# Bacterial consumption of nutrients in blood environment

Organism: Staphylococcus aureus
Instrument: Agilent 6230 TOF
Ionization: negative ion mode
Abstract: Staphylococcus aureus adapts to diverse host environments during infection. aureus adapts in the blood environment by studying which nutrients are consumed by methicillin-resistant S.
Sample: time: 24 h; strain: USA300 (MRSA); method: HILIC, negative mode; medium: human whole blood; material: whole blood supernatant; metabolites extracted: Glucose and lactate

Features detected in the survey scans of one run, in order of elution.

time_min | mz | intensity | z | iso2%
1.94 | 929.039 | 5.9e3 | - | -
1.95 | 196.934 | 2.7e4 | - | -
1.95 | 187.031 | 2.7e4 | - | -
1.95 | 154.926 | 2.5e4 | - | -
1.95 | 144.033 | 1.6e4 | - | -
1.95 | 453.137 | 1.6e4 | - | -
1.95 | 146.037 | 1.4e4 | - | -
1.95 | 341.979 | 1.4e4 | - | -
1.95 | 70.946 | 8.4e3 | - | -
1.95 | 75.008 | 7.8e3 | - | -
1.97 | 185.021 | 2.4e4 | - | -
1.97 | 454.124 | 2.3e4 | - | -
1.97 | 1087.020 | 2.3e4 | - | -
1.97 | 750.775 | 2.3e4 | - | -
1.97 | 341.977 | 2.1e4 | - | -
1.97 | 652.798 | 2.1e4 | - | -
1.97 | 201.047 | 2.0e4 | - | -
1.97 | 376.058 | 2.0e4 | - | -
1.97 | 607.263 | 1.9e4 | - | -
1.97 | 344.062 | 1.8e4 | - | -
1.97 | 197.027 | 1.7e4 | - | -
1.97 | 160.057 | 1.6e4 | - | -
1.97 | 554.821 | 1.6e4 | - | -
1.97 | 609.279 | 1.4e4 | - | -
1.97 | 511.300 | 1.3e4 | - | -
1.97 | 152.005 | 1.3e4 | - | -
1.97 | 626.343 | 1.3e4 | - | -
1.97 | 340.068 | 1.3e4 | - | -
1.97 | 548.814 | 1.2e4 | - | -
1.97 | 406.101 | 1.2e4 | - | -
1.97 | 370.156 | 1.1e4 | - | -
1.97 | 343.974 | 1.1e4 | - | -
1.97 | 400.079 | 1.1e4 | - | -
1.97 | 766.753 | 1.0e4 | - | -
1.97 | 421.113 | 8.9e3 | - | -
1.97 | 450.838 | 8.8e3 | - | -
1.97 | 156.924 | 8.6e3 | - | -
1.97 | 391.130 | 8.3e3 | - | -
1.97 | 679.806 | 8.1e3 | - | -
1.97 | 161.044 | 7.5e3 | - | -
1.97 | 137.030 | 6.2e3 | - | -
1.97 | 262.049 | 6.0e3 | - | -
1.99 | 509.281 | 2.4e4 | - | -
1.99 | 334.048 | 1.9e4 | - | -
1.99 | 619.286 | 1.9e4 | 1 | -
1.99 | 595.274 | 1.8e4 | - | -
1.99 | 147.029 | 1.4e4 | - | -
1.99 | 587.264 | 1.3e4 | - | -
1.99 | 581.248 | 1.3e4 | - | -
1.99 | 483.268 | 1.2e4 | - | -
1.99 | 271.058 | 1.2e4 | - | -
1.99 | 360.054 | 1.2e4 | - | -
1.99 | 132.028 | 1.2e4 | - | -
1.99 | 469.121 | 1.1e4 | - | -
1.99 | 668.797 | 1.0e4 | - | -
1.99 | 357.062 | 1.0e4 | - | -
1.99 | 562.219 | 9.8e3 | - | -
1.99 | 431.157 | 9.7e3 | - | -
1.99 | 455.121 | 9.0e3 | - | -
1.99 | 349.091 | 8.3e3 | - | -
1.99 | 467.150 | 7.0e3 | - | -
2.00 | 216.927 | 2.7e4 | - | -
2.00 | 287.050 | 2.3e4 | - | -
2.00 | 219.044 | 2.2e4 | - | -
2.00 | 599.313 | 1.7e4 | - | -
2.00 | 326.051 | 1.6e4 | - | -
2.00 | 649.259 | 1.2e4 | - | -
2.00 | 385.131 | 1.2e4 | - | -
2.00 | 568.252 | 9.1e3 | - | -
2.00 | 334.108 | 9.0e3 | - | -
2.00 | 619.827 | 7.9e3 | - | -
2.00 | 259.033 | 7.7e3 | - | -
2.00 | 525.173 | 7.3e3 | - | -
2.00 | 628.285 | 6.7e3 | - | -
2.00 | 826.770 | 6.6e3 | - | -
2.00 | 608.837 | 6.4e3 | - | -
2.00 | 614.262 | 6.2e3 | - | -
2.02 | 352.966 | 3.0e4 | - | -
2.02 | 434.862 | 2.9e4 | - | -
2.02 | 484.106 | 2.3e4 | - | -
2.02 | 223.045 | 2.0e4 | - | -
2.02 | 625.235 | 1.9e4 | - | -
2.02 | 380.086 | 1.8e4 | - | -
2.02 | 354.074 | 1.8e4 | - | -
2.02 | 479.117 | 1.7e4 | - | -
2.02 | 624.327 | 1.5e4 | - | -
2.02 | 638.340 | 1.4e4 | - | -
2.02 | 112.038 | 1.4e4 | - | -
2.02 | 363.104 | 1.2e4 | - | -
2.02 | 318.076 | 1.1e4 | - | -
2.02 | 370.076 | 1.1e4 | - | -
2.02 | 527.241 | 9.9e3 | - | -
2.02 | 456.845 | 9.7e3 | - | -
2.02 | 697.314 | 9.5e3 | - | -
2.02 | 598.285 | 8.8e3 | - | -
2.02 | 203.048 | 7.6e3 | - | -
2.02 | 711.330 | 7.2e3 | - | -
2.02 | 188.017 | 7.1e3 | - | -
2.02 | 272.922 | 6.0e3 | - | -
2.04 | 693.250 | 2.9e4 | 1 | -
2.04 | 258.072 | 1.3e4 | - | -
2.04 | 439.083 | 1.2e4 | - | -
2.04 | 485.129 | 9.8e3 | - | -
2.04 | 639.319 | 9.7e3 | - | -
2.04 | 381.088 | 9.6e3 | - | -
2.04 | 210.036 | 9.1e3 | - | -
2.04 | 440.113 | 8.8e3 | - | -
2.04 | 653.324 | 8.5e3 | - | -
2.04 | 365.070 | 8.4e3 | - | -
2.04 | 330.884 | 8.0e3 | - | -
2.04 | 596.290 | 7.9e3 | - | -
2.04 | 794.746 | 6.8e3 | - | -
2.04 | 470.117 | 6.8e3 | - | -
2.04 | 585.259 | 6.6e3 | - | -
2.04 | 518.229 | 6.3e3 | - | -
2.05 | 453.035 | 2.2e4 | - | -
2.05 | 678.887 | 1.6e4 | - | -
2.05 | 364.950 | 1.3e4 | - | -
2.05 | 765.211 | 1.2e4 | - | -
2.05 | 192.943 | 9.3e3 | - | -
2.05 | 274.900 | 8.8e3 | - | -
2.05 | 1038.007 | 7.4e3 | - | -
2.05 | 245.047 | 7.2e3 | - | -
2.05 | 885.170 | 6.8e3 | - | -
2.05 | 517.211 | 6.7e3 | - | -
2.05 | 455.110 | 6.7e3 | - | -
2.05 | 512.832 | 6.6e3 | - | -
2.05 | 572.991 | 6.0e3 | - | -
2.07 | 364.059 | 3.0e4 | - | -
2.07 | 439.014 | 1.9e4 | - | -
2.07 | 667.239 | 1.6e4 | 1 | -
2.07 | 111.871 | 7.1e3 | - | -
2.09 | 601.211 | 1.9e4 | 1 | -
2.09 | 482.933 | 1.9e4 | - | -
2.09 | 342.047 | 1.4e4 | - | -
2.09 | 541.215 | 1.3e4 | - | -
2.09 | 323.027 | 1.2e4 | - | -
2.09 | 426.121 | 1.2e4 | - | -
2.09 | 700.869 | 1.1e4 | - | -
2.09 | 532.252 | 1.1e4 | - | -
2.09 | 610.313 | 9.2e3 | - | -
2.09 | 278.035 | 8.2e3 | - | -
2.09 | 798.848 | 7.5e3 | - | -
2.09 | 602.892 | 6.7e3 | - | -
2.09 | 611.297 | 6.1e3 | - | -
2.10 | 755.833 | 1.2e4 | - | -
2.10 | 282.971 | 9.6e3 | - | -
2.10 | 549.236 | 7.9e3 | - | -
2.10 | 668.349 | 7.8e3 | - | -
2.10 | 385.943 | 7.0e3 | - | -
2.10 | 371.069 | 6.6e3 | - | -
2.10 | 373.066 | 6.0e3 | - | -
2.12 | 463.201 | 3.2e4 | 1 | -
2.12 | 151.026 | 1.3e4 | - | -
2.12 | 333.065 | 1.1e4 | - | -
2.12 | 1021.677 | 1.0e4 | - | -
2.12 | 489.174 | 9.7e3 | - | -
2.12 | 364.960 | 9.6e3 | - | -
2.12 | 515.915 | 7.7e3 | - | -
2.12 | 368.079 | 7.1e3 | - | -
2.12 | 705.925 | 6.4e3 | - | -
2.14 | 487.989 | 2.7e4 | - | -
2.14 | 519.255 | 2.7e4 | - | -
2.14 | 263.016 | 2.5e4 | - | -
2.14 | 115.919 | 2.3e4 | - | -
2.14 | 204.991 | 2.2e4 | - | -
2.14 | 281.011 | 1.6e4 | - | -
2.14 | 358.045 | 1.5e4 | - | -
2.14 | 449.185 | 1.5e4 | - | -
2.14 | 607.947 | 1.4e4 | - | -
2.14 | 303.053 | 1.2e4 | - | -
2.14 | 642.295 | 9.7e3 | - | -
2.14 | 520.249 | 9.7e3 | - | -
2.14 | 467.164 | 9.6e3 | - | -
2.14 | 382.093 | 8.8e3 | - | -
2.14 | 656.311 | 8.0e3 | - | -
2.14 | 345.065 | 7.4e3 | - | -
2.14 | 439.173 | 7.3e3 | - | -
2.14 | 318.057 | 7.3e3 | - | -
2.14 | 502.178 | 7.1e3 | - | -
2.14 | 830.941 | 6.1e3 | - | -
2.14 | 236.040 | 6.0e3 | - | -
2.14 | 513.240 | 5.9e3 | - | -
2.15 | 662.910 | 3.0e4 | - | -
2.15 | 377.063 | 1.5e4 | 1 | -
2.15 | 302.017 | 1.4e4 | - | -
2.15 | 515.026 | 1.0e4 | - | -
2.15 | 411.995 | 1.0e4 | - | -
2.15 | 319.055 | 9.4e3 | - | -
2.15 | 509.971 | 9.1e3 | - | -
2.15 | 485.225 | 9.0e3 | - | -
2.15 | 573.250 | 8.3e3 | - | -
2.15 | 387.077 | 7.9e3 | - | -
2.15 | 352.053 | 7.8e3 | - | -
2.15 | 613.008 | 7.6e3 | - | -
2.15 | 907.889 | 7.2e3 | - | -
2.15 | 559.237 | 7.2e3 | - | -
2.15 | 114.936 | 7.2e3 | - | -
2.15 | 451.178 | 6.9e3 | - | -
2.15 | 308.998 | 6.2e3 | - | -
2.15 | 726.229 | 6.0e3 | - | -
2.17 | 347.081 | 3.1e4 | - | -
2.17 | 319.960 | 1.6e4 | - | -
2.17 | 787.926 | 1.3e4 | - | -
2.17 | 1037.989 | 1.0e4 | - | -
2.17 | 375.040 | 7.9e3 | - | -
2.17 | 602.225 | 6.1e3 | - | -
2.19 | 466.957 | 2.5e4 | - | -
2.19 | 667.966 | 1.9e4 | - | -
2.19 | 230.014 | 1.7e4 | - | -
2.19 | 569.989 | 1.6e4 | - | -
2.19 | 450.195 | 1.3e4 | - | -
2.19 | 814.964 | 1.0e4 | - | -
2.19 | 180.052 | 9.5e3 | - | -
2.19 | 509.218 | 9.2e3 | - | -
2.19 | 820.016 | 9.1e3 | - | -
2.19 | 792.981 | 7.9e3 | - | -
2.19 | 316.032 | 6.3e3 | - | -
2.19 | 542.956 | 6.1e3 | - | -
2.20 | 564.933 | 2.6e4 | - | -
2.20 | 271.005 | 2.6e4 | - | -
2.20 | 243.965 | 2.1e4 | - | -
2.20 | 689.948 | 2.0e4 | - | -
2.20 | 126.002 | 1.9e4 | - | -
2.20 | 591.971 | 1.9e4 | - | -
2.20 | 493.995 | 1.7e4 | - | -
2.20 | 597.028 | 1.7e4 | - | -
2.20 | 481.181 | 1.7e4 | - | -
2.20 | 436.179 | 1.5e4 | - | -
2.20 | 368.980 | 1.4e4 | - | -
2.20 | 222.981 | 1.4e4 | - | -
2.20 | 695.003 | 1.3e4 | - | -
2.20 | 223.986 | 1.3e4 | - | -
2.20 | 337.036 | 1.2e4 | - | -
2.20 | 619.009 | 1.1e4 | - | -
2.20 | 181.969 | 9.6e3 | - | -
2.20 | 912.941 | 9.4e3 | - | -
2.20 | 809.910 | 9.4e3 | - | -
2.20 | 716.982 | 9.2e3 | - | -
2.20 | 488.950 | 8.9e3 | - | -
2.20 | 517.220 | 8.9e3 | - | -
2.20 | 711.928 | 8.6e3 | - | -
2.20 | 317.044 | 8.0e3 | - | -
2.20 | 613.954 | 8.0e3 | - | -
2.20 | 339.041 | 7.2e3 | - | -
2.20 | 836.947 | 6.1e3 | - | -
2.22 | 363.084 | 2.3e4 | - | -
2.22 | 1056.944 | 1.7e4 | - | -
2.22 | 256.039 | 9.3e3 | - | -
2.22 | 305.051 | 8.0e3 | - | -
2.24 | 154.966 | 1.4e4 | - | -
2.24 | 586.915 | 1.2e4 | - | -
2.24 | 390.956 | 6.4e3 | - | -
2.24 | 89.022 | 6.2e3 | - | -
2.25 | 341.943 | 2.6e4 | - | -
2.25 | 684.892 | 1.5e4 | - | -
2.25 | 782.870 | 9.7e3 | - | -
2.25 | 181.041 | 8.2e3 | - | -
2.25 | 496.189 | 7.1e3 | - | -
2.25 | 482.183 | 7.0e3 | - | -
2.25 | 363.951 | 6.8e3 | - | -
2.27 | 439.919 | 2.7e4 | - | -
2.27 | 426.125 | 1.4e4 | - | -
2.27 | 237.048 | 6.7e3 | - | -
2.29 | 537.896 | 2.5e4 | - | -
2.29 | 364.121 | 2.0e4 | - | -
2.29 | 640.321 | 1.9e4 | - | -
2.29 | 107.992 | 1.8e4 | - | -
2.29 | 495.197 | 1.7e4 | - | -
2.29 | 654.335 | 1.5e4 | - | -
2.29 | 461.902 | 1.2e4 | - | -
2.29 | 635.875 | 1.1e4 | - | -
2.29 | 625.290 | 8.0e3 | - | -
2.29 | 285.050 | 7.9e3 | - | -
2.29 | 246.062 | 7.4e3 | - | -
2.29 | 174.004 | 6.7e3 | - | -
2.29 | 125.929 | 6.5e3 | - | -
2.29 | 581.863 | 6.4e3 | - | -
2.29 | 777.815 | 6.4e3 | - | -
2.30 | 145.922 | 3.1e4 | - | -
2.30 | 199.803 | 2.6e4 | - | -
2.30 | 657.855 | 1.8e4 | - | -
2.30 | 535.235 | 1.7e4 | - | -
2.30 | 559.878 | 1.5e4 | - | -
2.30 | 289.009 | 1.4e4 | - | -
2.30 | 626.305 | 1.4e4 | 1 | -
2.30 | 263.021 | 1.4e4 | - | -
2.30 | 326.033 | 1.3e4 | - | -
2.30 | 499.246 | 1.2e4 | - | -
2.30 | 639.305 | 9.9e3 | - | -
2.30 | 755.834 | 9.3e3 | - | -
2.30 | 679.836 | 9.0e3 | - | -
2.30 | 283.035 | 8.3e3 | - | -
2.30 | 180.046 | 7.5e3 | - | -
2.30 | 504.169 | 7.3e3 | - | -
2.30 | 559.213 | 7.2e3 | - | -
2.30 | 383.096 | 7.2e3 | - | -
2.32 | 282.971 | 1.5e4 | - | -
2.32 | 142.927 | 1.4e4 | - | -
2.32 | 204.985 | 1.3e4 | - | -
2.32 | 377.082 | 1.1e4 | - | -
2.32 | 261.134 | 9.8e3 | - | -
2.32 | 180.838 | 8.5e3 | - | -
2.32 | 70.946 | 7.0e3 | - | -
2.34 | 157.008 | 1.3e4 | - | -
2.34 | 655.314 | 1.2e4 | - | -
2.34 | 84.976 | 1.0e4 | - | -
2.34 | 489.213 | 9.5e3 | - | -
2.34 | 653.312 | 8.6e3 | - | -
2.34 | 284.972 | 8.5e3 | - | -
2.34 | 668.340 | 7.4e3 | - | -
2.34 | 240.094 | 6.4e3 | - | -
2.34 | 270.933 | 6.3e3 | - | -
2.34 | 201.801 | 6.0e3 | - | -
2.34 | 112.041 | 6.0e3 | - | -
2.35 | 63.992 | 2.6e4 | - | -
2.35 | 192.942 | 2.5e4 | - | -
2.35 | 464.312 | 1.9e4 | 1 | -
2.35 | 171.055 | 1.2e4 | - | -
2.35 | 455.116 | 1.0e4 | - | -
2.35 | 202.091 | 9.3e3 | - | -
2.35 | 641.311 | 8.8e3 | - | -
2.35 | 116.954 | 8.5e3 | - | -
2.35 | 412.120 | 7.1e3 | - | -
2.35 | 351.067 | 6.7e3 | - | -
2.37 | 453.195 | 3.0e4 | 1 | -
2.37 | 562.289 | 2.2e4 | 1 | -
2.37 | 238.071 | 2.0e4 | - | -
2.37 | 441.104 | 1.7e4 | - | -
2.37 | 252.908 | 1.3e4 | - | -
2.37 | 379.091 | 1.3e4 | - | -
2.37 | 146.923 | 1.2e4 | - | -
2.37 | 210.039 | 1.2e4 | - | -
2.37 | 455.122 | 1.0e4 | - | -
2.37 | 669.318 | 1.0e4 | - | -
2.37 | 670.307 | 9.7e3 | - | -
2.37 | 671.133 | 9.3e3 | - | -
2.37 | 388.069 | 8.8e3 | - | -
2.37 | 229.114 | 7.9e3 | - | -
2.37 | 248.039 | 7.5e3 | - | -
2.37 | 245.037 | 7.4e3 | - | -
2.37 | 94.924 | 7.1e3 | - | -
2.37 | 161.041 | 6.8e3 | - | -
2.37 | 213.930 | 6.6e3 | - | -
2.37 | 765.376 | 6.5e3 | - | -
2.37 | 264.066 | 6.4e3 | - | -
2.37 | 642.287 | 6.1e3 | - | -
2.39 | 442.089 | 1.9e4 | - | -
2.39 | 216.034 | 1.5e4 | - | -
2.39 | 1066.928 | 1.4e4 | - | -
2.39 | 452.111 | 1.2e4 | - | -
2.39 | 656.294 | 1.2e4 | - | -
2.39 | 343.025 | 8.0e3 | - | -
2.39 | 156.923 | 7.5e3 | - | -
2.39 | 130.992 | 6.8e3 | - | -
2.39 | 218.966 | 6.3e3 | - | -
2.39 | 751.359 | 6.0e3 | - | -
2.40 | 555.297 | 1.5e4 | - | -
2.40 | 265.089 | 1.4e4 | - | -
2.40 | 560.267 | 1.4e4 | - | -
2.40 | 312.056 | 1.2e4 | - | -
2.40 | 602.262 | 1.1e4 | 1 | -
2.40 | 769.109 | 1.0e4 | - | -
2.40 | 195.935 | 9.8e3 | - | -
2.40 | 616.278 | 8.9e3 | - | -
2.40 | 670.312 | 8.0e3 | - | -
2.42 | 521.226 | 3.0e4 | - | -
2.42 | 225.061 | 2.6e4 | - | -
2.42 | 274.908 | 1.9e4 | - | -
2.42 | 541.284 | 1.7e4 | - | -
2.42 | 250.058 | 1.4e4 | - | -
2.42 | 272.919 | 1.3e4 | - | -
2.42 | 462.297 | 1.2e4 | - | -
2.42 | 147.026 | 1.1e4 | - | -
2.42 | 536.235 | 1.0e4 | - | -
2.42 | 571.129 | 9.2e3 | - | -
2.42 | 373.070 | 6.5e3 | - | -
2.42 | 118.996 | 6.4e3 | - | -
2.44 | 483.173 | 1.9e4 | - | -
2.44 | 210.041 | 1.9e4 | - | -
2.44 | 537.253 | 1.0e4 | - | -
2.44 | 137.965 | 9.4e3 | - | -
2.44 | 204.980 | 8.9e3 | - | -
2.44 | 309.003 | 8.0e3 | - | -
2.44 | 111.865 | 7.8e3 | - | -
2.44 | 278.031 | 7.7e3 | - | -
2.44 | 261.037 | 7.5e3 | - | -
2.44 | 236.923 | 6.1e3 | - | -
2.45 | 436.281 | 1.8e4 | - | -
2.45 | 157.014 | 1.1e4 | - | -
2.45 | 248.035 | 8.2e3 | - | -
2.45 | 418.075 | 7.8e3 | - | -
2.45 | 224.034 | 7.2e3 | - | -
2.47 | 534.257 | 2.5e4 | - | -
2.47 | 495.184 | 2.4e4 | - | -
2.47 | 254.984 | 2.1e4 | - | -
2.47 | 165.026 | 1.9e4 | - | -
2.47 | 308.020 | 1.9e4 | - | -
2.47 | 310.000 | 1.7e4 | - | -
2.47 | 289.004 | 1.5e4 | - | -
